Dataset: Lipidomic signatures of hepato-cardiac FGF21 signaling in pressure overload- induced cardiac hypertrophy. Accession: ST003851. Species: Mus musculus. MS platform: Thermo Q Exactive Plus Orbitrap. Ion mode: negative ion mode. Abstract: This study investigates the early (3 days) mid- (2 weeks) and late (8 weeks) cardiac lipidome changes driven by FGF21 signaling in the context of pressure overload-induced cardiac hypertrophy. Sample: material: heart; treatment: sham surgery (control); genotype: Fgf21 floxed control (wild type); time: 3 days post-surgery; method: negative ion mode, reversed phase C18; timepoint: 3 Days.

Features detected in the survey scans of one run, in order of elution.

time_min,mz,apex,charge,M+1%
5.89,212.9971,7.9e4,-,-
5.89,597.0556,7.2e4,-,-
5.90,198.8635,1.0e5,-,-
5.90,180.9907,7.8e4,-,-
5.90,335.0141,7.5e4,-,-
5.90,305.0033,6.8e4,-,-
5.92,848.5465,1.7e5,-,-
5.92,890.5930,1.1e5,-,-
5.92,865.5725,9.7e4,-,-
5.92,527.0152,7.4e4,-,-
5.92,259.9010,7.3e4,-,-
5.92,776.5243,7.0e4,-,-
5.92,285.0169,6.8e4,-,-
5.93,358.9957,8.6e4,-,-
5.93,245.0039,8.5e4,-,-
5.93,421.0122,8.4e4,-,-
5.93,365.0048,7.0e4,-,-
5.93,286.9963,6.6e4,-,-
5.93,409.0311,6.5e4,-,-
5.94,212.9971,1.2e5,-,-
5.94,565.0124,7.0e4,-,-
5.95,445.0121,7.0e4,-,-
5.97,351.0090,1.4e5,-,-
5.97,276.9916,7.9e4,-,-
5.97,389.0061,7.9e4,-,-
5.97,277.0108,6.4e4,-,-
5.98,830.5738,9.2e4,-,-
5.98,245.0041,8.7e4,-,-
5.98,615.0465,6.6e4,-,-
5.99,975.4913,2.8e5,1,67
5.99,259.0010,1.8e5,-,-
5.99,766.5406,1.2e5,1,54
5.99,224.9979,7.1e4,-,-
5.99,941.5410,6.9e4,1,58
6.00,347.0140,6.9e4,-,-
6.01,974.4926,1.5e5,-,-
6.01,218.9879,1.5e5,-,-
6.01,885.5510,1.2e5,1,65
6.01,894.5492,1.1e5,1,61
6.01,816.5340,8.3e4,-,-
